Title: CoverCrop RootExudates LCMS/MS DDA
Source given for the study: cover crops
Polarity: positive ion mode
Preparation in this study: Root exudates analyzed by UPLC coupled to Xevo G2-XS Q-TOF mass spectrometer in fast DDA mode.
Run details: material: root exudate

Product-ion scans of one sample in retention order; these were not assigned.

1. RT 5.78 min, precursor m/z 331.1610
117.074 / 30,
121.061 / 24,
123.037 / 28,
151.074 / 22,
159.093 / 24,
166.879 / 33,
167.053 / 34,
173.095 / 28,
175.079 / 24,
177.058 / 40,
187.078 / 32,
189.093 / 26,
199.077 / 59,
201.092 / 37,
205.169 / 23,
217.087 / 999,
218.089 / 178,
219.108 / 55,
229.086 / 49,
242.171 / 30,
243.095 / 30,
243.107 / 81,
252.154 / 25,
253.128 / 36,
271.180 / 24,
275.176 / 23,
283.171 / 48,
315.056 / 42

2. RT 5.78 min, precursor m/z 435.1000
98.081 / 26,
149.023 / 187,
149.032 / 59,
151.060 / 37,
155.090 / 21,
168.117 / 30,
171.001 / 48,
171.010 / 153,
171.076 / 20,
172.005 / 25,
207.067 / 368,
207.079 / 140,
209.146 / 22,
229.048 / 999,
229.084 / 25,
230.054 / 113,
269.100 / 41,
269.111 / 28,
271.120 / 22,
306.172 / 29,
335.163 / 19,
339.038 / 26,
355.192 / 37,
375.177 / 21,
389.188 / 56,
392.163 / 22,
400.199 / 24,
418.202 / 20

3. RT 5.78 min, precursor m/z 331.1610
107.057 / 53,
111.056 / 37,
123.118 / 42,
163.145 / 44,
171.081 / 45,
189.092 / 54,
201.100 / 37,
203.079 / 46,
207.063 / 55,
213.127 / 45,
215.107 / 82,
217.080 / 402,
217.089 / 999,
218.090 / 162,
219.041 / 40,
229.080 / 39,
230.091 / 44,
231.099 / 53,
237.054 / 49,
241.163 / 55,
243.105 / 209,
247.125 / 44,
250.253 / 42,
270.112 / 38,
283.177 / 47,
291.162 / 45,
296.246 / 39,
315.042 / 43

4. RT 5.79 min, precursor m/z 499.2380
111.078 / 240,
119.090 / 384,
145.111 / 328,
173.135 / 208,
199.144 / 328,
202.053 / 240,
232.061 / 352,
240.191 / 224,
245.062 / 416,
255.182 / 432,
267.091 / 208,
268.979 / 240,
274.199 / 296,
323.003 / 208,
326.181 / 288,
326.239 / 368,
351.237 / 216,
364.194 / 224,
382.111 / 240,
388.222 / 272,
463.288 / 536,
479.705 / 776,
481.206 / 384,
481.237 / 555,
481.273 / 472,
481.302 / 999,
482.286 / 223,
482.305 / 493

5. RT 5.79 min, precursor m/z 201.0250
89.939 / 57,
102.045 / 284,
102.054 / 139,
115.053 / 427,
115.059 / 165,
116.065 / 331,
122.006 / 55,
127.061 / 110,
130.042 / 999,
130.051 / 209,
130.081 / 86,
131.086 / 75,
134.036 / 79,
145.064 / 173,
145.069 / 62,
145.096 / 97,
153.026 / 53,
157.100 / 53,
157.979 / 64,
158.030 / 127,
158.040 / 316,
159.069 / 66,
159.099 / 62,
159.128 / 93,
168.089 / 104,
173.064 / 137,
184.110 / 53,
196.112 / 53

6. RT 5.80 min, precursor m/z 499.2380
129.058 / 103,
135.094 / 131,
149.096 / 87,
170.085 / 68,
184.125 / 116,
196.074 / 74,
255.182 / 72,
256.177 / 72,
257.065 / 85,
257.166 / 181,
270.080 / 79,
313.225 / 68,
317.218 / 138,
342.249 / 68,
364.197 / 79,
387.223 / 96,
397.659 / 72,
400.178 / 103,
401.315 / 79,
402.172 / 72,
437.207 / 70,
438.243 / 79,
447.745 / 81,
452.297 / 94,
470.229 / 70,
481.245 / 129,
490.240 / 72,
499.242 / 999

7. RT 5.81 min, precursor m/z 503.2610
175.152 / 126,
187.113 / 254,
236.155 / 147,
260.163 / 126,
263.139 / 183,
263.151 / 191,
265.206 / 123,
275.180 / 212,
281.159 / 461,
293.190 / 365,
311.202 / 999,
311.213 / 278,
312.201 / 149,
327.039 / 137,
335.206 / 168,
343.177 / 230,
372.657 / 149,
373.217 / 151,
388.241 / 149,
405.236 / 207,
406.242 / 142,
423.259 / 236,
427.228 / 226,
438.173 / 163,
467.257 / 412,
468.270 / 198,
485.283 / 389,
486.271 / 181

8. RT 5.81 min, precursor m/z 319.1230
95.059 / 39,
101.033 / 54,
108.052 / 103,
119.086 / 40,
147.052 / 30,
161.023 / 147,
174.119 / 40,
175.097 / 54,
176.116 / 34,
222.110 / 31,
223.112 / 33,
231.006 / 33,
245.185 / 66,
245.191 / 41,
256.010 / 33,
259.070 / 36,
260.174 / 35,
271.119 / 31,
273.059 / 43,
273.244 / 33,
275.084 / 40,
279.129 / 49,
283.144 / 102,
291.187 / 33,
301.145 / 999,
301.162 / 142,
301.293 / 41,
302.148 / 287

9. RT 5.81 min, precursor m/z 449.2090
98.074 / 174,
104.052 / 197,
121.100 / 111,
133.051 / 114,
133.103 / 94,
134.106 / 89,
151.062 / 999,
151.070 / 300,
209.142 / 140,
236.150 / 97,
243.092 / 86,
244.158 / 86,
255.151 / 126,
261.120 / 111,
276.727 / 91,
281.063 / 131,
286.201 / 97,
305.064 / 134,
307.154 / 89,
325.248 / 123,
331.162 / 111,
348.888 / 137,
387.242 / 89,
403.177 / 166,
403.206 / 117,
408.182 / 126,
408.212 / 122,
431.298 / 271

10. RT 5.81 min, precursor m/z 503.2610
113.064 / 212,
127.074 / 177,
145.111 / 215,
263.140 / 198,
281.155 / 344,
283.166 / 247,
293.187 / 444,
311.198 / 566,
312.205 / 281,
330.128 / 162,
366.225 / 159,
373.215 / 183,
387.220 / 162,
405.234 / 166,
405.251 / 301,
406.254 / 195,
423.250 / 744,
423.272 / 432,
451.206 / 162,
463.185 / 165,
467.246 / 320,
467.270 / 189,
468.269 / 198,
485.276 / 999,
485.298 / 249,
486.134 / 206,
486.274 / 682,
503.267 / 833

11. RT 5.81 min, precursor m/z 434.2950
89.059 / 65,
112.113 / 174,
113.117 / 62,
149.025 / 84,
166.130 / 65,
167.072 / 86,
171.000 / 73,
171.008 / 151,
185.131 / 84,
205.080 / 71,
207.064 / 251,
207.074 / 227,
229.048 / 999,
243.173 / 93,
261.026 / 88,
269.185 / 82,
281.089 / 105,
302.085 / 62,
321.222 / 144,
335.151 / 82,
342.178 / 73,
344.115 / 155,
347.177 / 73,
352.185 / 75,
390.127 / 69,
396.343 / 67,
416.267 / 88,
418.141 / 62

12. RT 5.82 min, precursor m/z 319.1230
107.087 / 62,
119.077 / 56,
145.107 / 51,
161.024 / 163,
163.037 / 67,
185.141 / 98,
205.133 / 64,
206.055 / 150,
209.074 / 91,
209.114 / 116,
212.012 / 51,
245.088 / 58,
245.200 / 139,
255.139 / 79,
257.165 / 158,
273.114 / 85,
273.137 / 95,
275.095 / 109,
275.109 / 51,
279.101 / 56,
289.107 / 111,
292.136 / 56,
301.063 / 86,
301.143 / 999,
301.157 / 308,
301.229 / 54,
302.146 / 150,
302.217 / 83

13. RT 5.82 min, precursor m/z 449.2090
133.055 / 151,
133.061 / 94,
133.108 / 112,
151.057 / 213,
151.066 / 999,
191.114 / 115,
199.147 / 132,
206.089 / 138,
213.129 / 107,
230.069 / 112,
242.097 / 147,
245.162 / 98,
253.076 / 95,
266.059 / 112,
283.179 / 95,
289.149 / 104,
309.190 / 95,
309.222 / 86,
367.658 / 104,
387.187 / 107,
397.170 / 107,
403.184 / 92,
403.213 / 124,
408.128 / 170,
431.045 / 107,
431.316 / 173,
432.204 / 109,
433.189 / 101

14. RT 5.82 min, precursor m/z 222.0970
165.070 / 58,
191.073 / 41,
194.101 / 46,
206.096 / 127,
206.108 / 48,
207.104 / 999,
220.114 / 98

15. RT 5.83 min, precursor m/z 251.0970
83.051 / 548,
97.066 / 283,
105.071 / 124,
111.048 / 105,
116.064 / 129,
117.072 / 184,
121.067 / 145,
130.076 / 155,
131.085 / 274,
135.084 / 213,
139.041 / 317,
149.098 / 148,
149.108 / 103,
151.080 / 123,
158.076 / 117,
161.062 / 142,
163.111 / 109,
175.076 / 166,
175.087 / 119,
191.107 / 242,
194.096 / 155,
208.111 / 300,
209.119 / 580,
222.128 / 999,
223.132 / 584,
223.142 / 411,
237.150 / 114,
237.165 / 128

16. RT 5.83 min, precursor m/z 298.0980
77.044 / 16,
83.050 / 75,
97.064 / 68,
107.053 / 20,
110.072 / 18,
121.070 / 23,
123.044 / 20,
123.081 / 42,
131.080 / 27,
131.089 / 29,
133.069 / 19,
139.039 / 160,
141.057 / 176,
149.100 / 23,
153.056 / 16,
155.064 / 24,
155.077 / 48,
163.112 / 20,
163.122 / 22,
167.070 / 31,
174.106 / 21,
177.091 / 24,
185.142 / 16,
191.107 / 78,
208.115 / 58,
209.117 / 999,
210.122 / 112,
219.100 / 26

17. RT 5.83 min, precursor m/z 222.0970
165.070 / 102,
166.076 / 40,
178.051 / 74,
191.075 / 86,
206.098 / 215,
207.104 / 999,
208.111 / 91,
220.114 / 76

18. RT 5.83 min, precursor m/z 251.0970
79.053 / 109,
83.050 / 402,
91.054 / 170,
93.068 / 126,
97.066 / 187,
105.072 / 157,
117.069 / 103,
119.046 / 94,
121.065 / 141,
129.071 / 136,
131.084 / 412,
131.094 / 111,
139.042 / 373,
145.105 / 106,
147.077 / 91,
155.070 / 136,
161.062 / 189,
175.081 / 241,
176.080 / 116,
207.106 / 132,
208.108 / 89,
208.117 / 138,
209.118 / 999,
210.129 / 88,
222.129 / 507,
223.136 / 525,
223.146 / 122,
237.150 / 104

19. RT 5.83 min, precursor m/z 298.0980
83.048 / 72,
83.054 / 20,
97.064 / 73,
97.071 / 18,
105.069 / 17,
107.086 / 21,
123.081 / 32,
131.083 / 30,
131.091 / 24,
133.099 / 19,
139.040 / 186,
141.054 / 163,
141.064 / 26,
149.096 / 47,
153.056 / 20,
154.066 / 16,
155.070 / 30,
157.103 / 18,
163.112 / 20,
167.072 / 41,
176.085 / 16,
177.090 / 22,
191.105 / 53,
191.114 / 25,
208.109 / 49,
209.117 / 999,
210.123 / 84,
219.104 / 34

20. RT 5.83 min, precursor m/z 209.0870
77.038 / 397,
79.055 / 454,
83.013 / 545,
84.960 / 602,
91.055 / 999,
93.070 / 516,
97.066 / 486,
105.069 / 753,
111.043 / 240,
115.052 / 242,
115.059 / 254,
116.057 / 430,
116.067 / 277,
117.069 / 270,
118.080 / 224,
121.070 / 319,
129.069 / 227,
131.086 / 537,
132.088 / 246,
148.086 / 273,
153.052 / 258,
154.062 / 216,
155.068 / 213,
156.082 / 244,
167.080 / 427,
191.106 / 317,
194.090 / 251,
195.103 / 778

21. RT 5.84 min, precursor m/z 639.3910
104.054 / 62,
105.053 / 47,
105.059 / 73,
133.052 / 41,
134.063 / 42,
151.061 / 999,
151.069 / 565,
152.068 / 206,
152.075 / 69,
155.108 / 29,
163.138 / 31,
193.172 / 63,
203.111 / 30,
205.158 / 31,
235.172 / 28,
247.163 / 32,
251.135 / 27,
279.149 / 37,
336.092 / 34,
341.254 / 33,
469.325 / 34,
481.293 / 36,
493.931 / 29,
500.316 / 29,
518.230 / 34,
518.327 / 48,
596.195 / 32,
639.388 / 87

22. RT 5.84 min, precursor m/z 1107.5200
105.059 / 8,
273.101 / 5,
481.657 / 6,
581.034 / 5,
628.931 / 6,
681.500 / 6,
733.387 / 8,
814.662 / 5,
895.570 / 5,
896.770 / 6,
906.815 / 6,
960.369 / 6,
1037.813 / 5,
1043.370 / 15,
1049.816 / 6,
1050.253 / 10,
1069.349 / 5,
1072.244 / 5,
1076.488 / 22,
1086.774 / 12,
1089.536 / 10,
1093.368 / 8,
1100.422 / 6,
1107.504 / 999

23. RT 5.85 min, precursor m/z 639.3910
79.055 / 28,
104.050 / 31,
105.054 / 23,
105.060 / 15,
133.057 / 30,
134.061 / 55,
147.118 / 16,
151.064 / 999,
152.069 / 175,
152.083 / 28,
153.079 / 31,
201.166 / 15,
208.057 / 15,
227.076 / 14,
249.186 / 18,
277.155 / 18,
281.158 / 14,
283.181 / 15,
299.165 / 14,
378.249 / 17,
396.080 / 25,
435.303 / 30,
460.306 / 14,
517.312 / 20,
517.347 / 20,
518.344 / 14,
550.198 / 21,
599.284 / 15

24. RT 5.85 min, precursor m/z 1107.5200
127.033 / 244,
252.091 / 407,
333.218 / 290,
342.103 / 279,
586.209 / 302,
587.274 / 279,
650.129 / 255,
652.347 / 383,
659.142 / 267,
693.318 / 279,
750.756 / 383,
761.340 / 442,
784.440 / 500,
879.103 / 325,
947.483 / 383,
954.944 / 407,
975.493 / 383,
992.388 / 523,
1048.484 / 267,
1065.509 / 325,
1073.509 / 255,
1078.543 / 255,
1081.494 / 314,
1090.354 / 325,
1090.503 / 279,
1092.956 / 255,
1099.184 / 302,
1100.274 / 999

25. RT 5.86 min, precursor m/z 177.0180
65.045 / 47,
74.011 / 25,
77.045 / 20,
80.049 / 51,
81.071 / 25,
91.062 / 24,
108.007 / 79,
109.011 / 999,
110.020 / 43,
117.057 / 288,
118.057 / 31,
121.102 / 31,
124.022 / 113,
131.047 / 22,
134.012 / 23,
135.012 / 22,
135.019 / 58,
136.020 / 153,
136.027 / 125,
137.017 / 21,
138.022 / 20,
144.067 / 28,
149.031 / 32,
150.038 / 393,
151.032 / 69,
151.043 / 95,
152.059 / 54,
175.032 / 37

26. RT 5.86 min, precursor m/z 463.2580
112.117 / 478,
133.064 / 445,
133.100 / 369,
134.110 / 402,
164.087 / 391,
179.109 / 467,
189.128 / 380,
221.141 / 391,
232.109 / 543,
253.190 / 575,
253.203 / 765,
267.177 / 402,
285.198 / 651,
298.243 / 521,
303.041 / 489,
318.238 / 619,
377.142 / 540,
391.255 / 999,
392.274 / 445,
400.232 / 608,
408.222 / 380,
409.265 / 847,
417.110 / 412,
427.293 / 836,
445.225 / 402,
445.271 / 412,
445.293 / 597,
446.332 / 500

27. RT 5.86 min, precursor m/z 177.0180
65.042 / 26,
89.045 / 50,
92.049 / 38,
94.970 / 63,
96.009 / 26,
108.000 / 37,
109.009 / 999,
109.016 / 686,
110.015 / 71,
116.052 / 54,
116.070 / 53,
117.058 / 443,
118.054 / 65,
124.014 / 39,
124.021 / 135,
124.029 / 40,
125.023 / 52,
134.016 / 30,
135.012 / 74,
136.023 / 561,
150.037 / 581,
150.048 / 210,
151.038 / 69,
151.049 / 97,
151.062 / 97,
152.067 / 80,
160.027 / 27,
171.050 / 27

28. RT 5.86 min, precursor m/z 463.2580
114.061 / 296,
121.103 / 382,
124.055 / 286,
131.096 / 343,
157.000 / 353,
172.135 / 315,
173.141 / 391,
187.150 / 353,
209.179 / 343,
237.169 / 429,
254.252 / 315,
262.113 / 324,
267.177 / 773,
279.210 / 334,
283.211 / 305,
285.194 / 999,
346.089 / 448,
358.881 / 773,
376.191 / 410,
391.274 / 468,
421.099 / 468,
427.284 / 372,
440.743 / 372,
445.153 / 429,
445.246 / 362,
445.278 / 362,
446.223 / 410,
446.247 / 343

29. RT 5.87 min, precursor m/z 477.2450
108.094 / 385,
114.101 / 999,
145.105 / 281,
207.063 / 438,
213.105 / 272,
224.174 / 263,
257.155 / 316,
263.147 / 561,
263.173 / 307,
265.111 / 421,
266.196 / 263,
273.108 / 281,
281.156 / 877,
282.161 / 600,
299.171 / 456,
314.209 / 316,
315.068 / 377,
319.162 / 263,
364.132 / 368,
367.231 / 263,
374.083 / 307,
397.031 / 263,
405.251 / 465,
418.220 / 263,
423.264 / 377,
434.236 / 482,
443.231 / 298,
460.262 / 552

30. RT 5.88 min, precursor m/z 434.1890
93.079 / 425,
99.051 / 564,
112.115 / 521,
133.064 / 404,
139.045 / 924,
145.106 / 734,
166.139 / 351,
171.007 / 479,
173.135 / 484,
185.135 / 511,
192.107 / 447,
229.050 / 755,
231.157 / 384,
237.177 / 479,
247.168 / 362,
250.126 / 415,
273.115 / 511,
347.148 / 351,
363.288 / 340,
374.197 / 532,
375.154 / 415,
387.153 / 362,
389.130 / 436,
393.174 / 999,
394.196 / 351,
416.281 / 606,
417.305 / 691,
434.189 / 436

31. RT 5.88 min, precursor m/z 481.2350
109.035 / 500,
112.113 / 455,
121.107 / 433,
125.104 / 721,
126.100 / 388,
163.115 / 366,
171.008 / 610,
193.126 / 366,
207.098 / 510,
229.167 / 999,
240.183 / 377,
252.146 / 388,
267.114 / 366,
280.161 / 400,
285.173 / 411,
315.176 / 588,
320.111 / 455,
333.097 / 555,
340.772 / 699,
378.078 / 544,
382.204 / 444,
387.064 / 400,
400.172 / 411,
413.208 / 466,
418.154 / 433,
438.231 / 355,
463.269 / 755,
470.363 / 466

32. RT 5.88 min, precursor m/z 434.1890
112.113 / 720,
114.092 / 405,
133.031 / 279,
154.127 / 252,
173.138 / 270,
177.170 / 270,
178.095 / 576,
185.127 / 387,
207.069 / 324,
210.230 / 360,
217.084 / 297,
220.189 / 297,
225.111 / 279,
229.049 / 441,
230.157 / 459,
247.177 / 279,
249.087 / 330,
265.202 / 774,
281.189 / 333,
284.149 / 999,
296.182 / 261,
334.227 / 495,
372.205 / 918,
378.227 / 288,
384.164 / 270,
417.301 / 423,
417.316 / 297,
434.184 / 369

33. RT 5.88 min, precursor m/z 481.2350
105.071 / 160,
112.119 / 227,
147.064 / 197,
152.891 / 283,
191.037 / 234,
200.118 / 240,
227.158 / 405,
235.105 / 172,
239.129 / 160,
254.019 / 412,
275.161 / 160,
280.087 / 172,
283.169 / 191,
285.150 / 178,
331.195 / 221,
341.087 / 154,
342.223 / 307,
359.074 / 215,
367.265 / 184,
369.237 / 172,
391.688 / 504,
434.268 / 215,
438.158 / 172,
440.197 / 326,
441.257 / 154,
451.229 / 295,
463.254 / 207,
481.230 / 999

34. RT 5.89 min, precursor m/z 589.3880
89.066 / 237,
121.069 / 183,
147.118 / 113,
175.119 / 125,
187.151 / 131,
189.168 / 278,
191.179 / 329,
203.179 / 119,
213.104 / 195,
228.108 / 116,
235.167 / 667,
235.180 / 462,
236.171 / 247,
311.233 / 176,
421.337 / 247,
421.357 / 195,
439.350 / 131,
457.352 / 152,
479.304 / 999,
518.322 / 119,
535.311 / 155,
548.244 / 116,
549.284 / 201,
554.336 / 116,
560.247 / 301,
571.398 / 268,
580.737 / 180,
589.383 / 282

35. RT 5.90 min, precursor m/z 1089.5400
163.055 / 571,
353.144 / 785,
397.129 / 595,
493.193 / 500,
496.325 / 999,
618.107 / 476,
715.083 / 737,
758.086 / 500,
759.109 / 523,
773.173 / 476,
796.409 / 523,
805.003 / 571,
847.349 / 476,
853.311 / 619,
861.917 / 476,
862.172 / 547,
891.276 / 523,
902.320 / 690,
912.770 / 642,
936.247 / 500,
965.319 / 452,
992.757 / 452,
996.242 / 785,
1003.163 / 452,
1035.236 / 880,
1049.867 / 595,
1051.007 / 452,
1081.359 / 500

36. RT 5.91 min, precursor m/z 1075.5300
115.041 / 18,
207.073 / 17,
267.165 / 15,
304.251 / 23,
502.186 / 15,
538.958 / 16,
610.161 / 16,
672.325 / 19,
687.305 / 17,
813.139 / 17,
813.587 / 21,
835.374 / 18,
854.220 / 14,
876.156 / 15,
877.231 / 16,
890.391 / 17,
899.404 / 19,
982.467 / 19,
986.117 / 15,
1006.445 / 15,
1013.236 / 24,
1032.464 / 15,
1039.519 / 18,
1057.168 / 16,
1067.634 / 16,
1069.758 / 15,
1073.603 / 23,
1075.515 / 999

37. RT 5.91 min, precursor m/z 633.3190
120.090 / 85,
121.034 / 96,
135.107 / 71,
147.029 / 87,
160.054 / 61,
169.069 / 73,
203.115 / 56,
242.096 / 52,
243.132 / 52,
255.086 / 138,
259.018 / 59,
284.093 / 77,
337.225 / 63,
347.093 / 70,
393.284 / 176,
419.161 / 56,
440.149 / 89,
443.288 / 91,
453.316 / 64,
453.329 / 56,
462.135 / 82,
462.150 / 57,
472.708 / 56,
478.143 / 81,
533.967 / 68,
553.299 / 112,
616.248 / 61,
633.326 / 999

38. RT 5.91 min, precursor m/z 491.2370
134.062 / 169,
138.132 / 165,
165.065 / 147,
188.130 / 242,
221.158 / 132,
265.205 / 419,
279.110 / 162,
298.197 / 173,
303.196 / 272,
317.156 / 206,
343.045 / 140,
350.239 / 173,
368.286 / 147,
396.266 / 125,
403.161 / 165,
404.295 / 213,
405.165 / 132,
410.283 / 150,
412.279 / 143,
419.278 / 150,
428.206 / 187,
431.207 / 162,
451.200 / 255,
455.295 / 279,
473.252 / 999,
473.286 / 228,
474.288 / 294,
474.332 / 128

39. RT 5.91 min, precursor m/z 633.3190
91.060 / 289,
107.096 / 377,
114.062 / 244,
213.168 / 407,
223.075 / 289,
225.104 / 392,
317.103 / 333,
317.129 / 459,
353.163 / 503,
365.174 / 222,
375.231 / 274,
379.187 / 244,
393.274 / 999,
394.280 / 444,
407.085 / 281,
412.299 / 510,
418.145 / 259,
436.337 / 303,
438.137 / 340,
479.144 / 259,
497.146 / 318,
510.277 / 348,
519.747 / 274,
553.202 / 266,
573.342 / 400,
601.230 / 333,
602.630 / 296,
616.390 / 274

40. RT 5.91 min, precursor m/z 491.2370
114.100 / 44,
132.046 / 40,
149.094 / 43,
167.092 / 73,
169.103 / 63,
176.041 / 58,
178.135 / 91,
194.138 / 53,
229.166 / 40,
247.165 / 58,
252.071 / 41,
255.223 / 40,
268.205 / 109,
285.183 / 108,
304.247 / 61,
310.683 / 54,
329.006 / 74,
329.179 / 40,
419.227 / 64,
423.211 / 40,
428.286 / 48,
440.341 / 63,
446.222 / 40,
451.301 / 57,
463.282 / 43,
473.256 / 999,
474.249 / 161,
474.266 / 128

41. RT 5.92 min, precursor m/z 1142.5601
152.071 / 34,
153.080 / 38,
296.181 / 39,
367.248 / 30,
404.206 / 77,
419.158 / 55,
525.164 / 30,
650.362 / 42,
686.392 / 999,
686.432 / 53,
687.389 / 220,
728.405 / 47,
729.401 / 31,
818.438 / 445,
819.434 / 210,
836.586 / 30,
899.884 / 32,
964.937 / 29,
980.480 / 500,
980.535 / 84,
981.479 / 626,
981.511 / 149,
981.602 / 32,
982.525 / 104,
1093.387 / 35,
1107.189 / 32,
1124.547 / 32,
1133.399 / 36

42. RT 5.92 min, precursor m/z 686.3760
116.056 / 48,
134.061 / 999,
135.062 / 160,
152.072 / 496,
153.075 / 82,
167.068 / 50,
191.103 / 34,
207.141 / 68,
209.158 / 33,
219.143 / 37,
235.129 / 52,
235.173 / 32,
247.181 / 70,
249.201 / 44,
289.134 / 59,
358.196 / 29,
404.209 / 500,
405.215 / 191,
407.151 / 30,
415.158 / 33,
429.112 / 30,
459.280 / 31,
499.300 / 37,
545.885 / 35,
560.688 / 29,
629.257 / 51,
669.150 / 48,
677.376 / 44

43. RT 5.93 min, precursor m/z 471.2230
130.042 / 71,
133.088 / 71,
137.031 / 59,
162.140 / 74,
201.058 / 70,
215.158 / 80,
218.135 / 71,
220.152 / 101,
248.129 / 61,
269.085 / 89,
278.011 / 142,
309.106 / 63,
310.039 / 657,
329.188 / 85,
330.149 / 98,
340.190 / 62,
345.156 / 62,
357.177 / 999,
357.204 / 90,
358.201 / 70,
384.203 / 141,
389.996 / 887,
403.142 / 71,
414.208 / 85,
417.318 / 139,
454.186 / 70,
454.224 / 63,
454.326 / 63

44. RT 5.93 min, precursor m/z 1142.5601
134.060 / 84,
134.066 / 59,
404.202 / 134,
485.245 / 47,
510.159 / 132,
645.190 / 66,
686.399 / 999,
687.391 / 489,
728.950 / 155,
804.665 / 68,
818.436 / 567,
819.420 / 103,
819.450 / 182,
835.160 / 137,
849.440 / 49,
978.487 / 89,
979.325 / 70,
980.478 / 697,
980.512 / 308,
981.482 / 251,
981.513 / 370,
1064.350 / 108,
1085.625 / 71,
1095.423 / 54,
1124.429 / 66,
1124.541 / 49,
1136.459 / 56,
1137.204 / 64

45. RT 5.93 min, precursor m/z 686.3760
95.090 / 47,
116.047 / 58,
134.061 / 999,
152.070 / 512,
189.132 / 53,
208.098 / 45,
235.168 / 60,
246.166 / 53,
247.173 / 262,
321.186 / 47,
356.180 / 64,
359.090 / 54,
361.186 / 64,
400.265 / 43,
404.196 / 219,
404.211 / 687,
413.306 / 50,
414.062 / 72,
469.304 / 87,
500.280 / 58,
509.288 / 45,
517.259 / 47,
525.689 / 126,
542.520 / 108,
554.267 / 43,
576.230 / 66,
609.319 / 54,
650.401 / 83

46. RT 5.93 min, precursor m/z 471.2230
105.076 / 39,
234.016 / 42,
278.008 / 38,
291.170 / 37,
295.166 / 51,
310.037 / 229,
310.052 / 215,
310.224 / 38,
311.056 / 38,
315.211 / 39,
326.083 / 38,
327.165 / 45,
334.212 / 55,
338.092 / 40,
349.180 / 87,
357.159 / 68,
357.181 / 999,
358.179 / 101,
366.187 / 46,
367.174 / 48,
373.323 / 44,
389.982 / 85,
390.001 / 251,
390.130 / 51,
453.354 / 82,
454.280 / 58,
454.338 / 130,
471.224 / 536

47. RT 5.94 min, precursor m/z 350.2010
105.033 / 84,
109.111 / 37,
123.118 / 235,
135.017 / 34,
136.068 / 39,
137.061 / 34,
151.083 / 76,
165.135 / 33,
173.135 / 39,
187.122 / 46,
219.005 / 42,
237.166 / 31,
241.159 / 42,
241.176 / 32,
259.169 / 999,
260.176 / 96,
261.198 / 61,
265.114 / 31,
275.167 / 54,
302.183 / 56,
303.198 / 745,
304.196 / 32,
304.211 / 75,
321.205 / 718,
321.219 / 274,
322.215 / 147,
332.197 / 41,
333.213 / 33

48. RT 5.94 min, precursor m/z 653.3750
120.084 / 32,
134.058 / 83,
134.067 / 32,
151.065 / 999,
152.072 / 623,
153.082 / 38,
169.044 / 41,
199.155 / 57,
205.162 / 53,
208.140 / 33,
209.129 / 65,
216.043 / 32,
221.194 / 37,
253.121 / 60,
366.239 / 31,
369.159 / 34,
386.193 / 30,
386.211 / 48,
387.221 / 49,
398.699 / 43,
408.655 / 38,
410.154 / 31,
420.251 / 32,
467.329 / 36,
558.610 / 33,
630.732 / 40,
632.925 / 30,
636.232 / 35

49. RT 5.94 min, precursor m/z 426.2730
79.060 / 143,
107.085 / 178,
123.120 / 163,
133.104 / 143,
141.077 / 188,
146.111 / 148,
151.119 / 188,
155.130 / 148,
159.075 / 213,
182.061 / 148,
192.140 / 153,
225.134 / 153,
277.211 / 163,
291.084 / 361,
298.100 / 163,
307.190 / 163,
321.135 / 188,
325.183 / 183,
327.055 / 153,
338.250 / 163,
358.745 / 198,
370.192 / 168,
385.164 / 999,
386.157 / 367,
386.170 / 175,
396.219 / 213,
408.291 / 346,
409.273 / 387

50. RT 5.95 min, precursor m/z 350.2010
109.104 / 98,
119.089 / 59,
123.113 / 69,
135.046 / 30,
145.099 / 27,
147.079 / 35,
150.055 / 38,
171.918 / 30,
175.115 / 41,
187.128 / 53,
195.092 / 41,
217.120 / 36,
233.123 / 27,
241.156 / 32,
251.166 / 39,
259.170 / 999,
260.175 / 222,
285.187 / 32,
293.171 / 28,
303.199 / 608,
304.193 / 41,
304.211 / 70,
319.063 / 51,
321.208 / 817,
322.201 / 33,
323.090 / 42,
323.101 / 29,
333.694 / 55

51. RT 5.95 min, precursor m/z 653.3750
104.052 / 94,
119.089 / 63,
133.055 / 70,
133.116 / 104,
134.062 / 277,
135.070 / 43,
151.062 / 932,
152.071 / 999,
153.071 / 55,
153.080 / 103,
157.090 / 52,
207.096 / 81,
259.174 / 58,
265.169 / 104,
289.181 / 88,
327.262 / 165,
331.001 / 37,
386.200 / 43,
387.220 / 136,
404.221 / 39,
441.311 / 65,
474.267 / 42,
480.061 / 55,
532.343 / 70,
539.259 / 52,
543.353 / 40,
564.918 / 82,
601.254 / 65
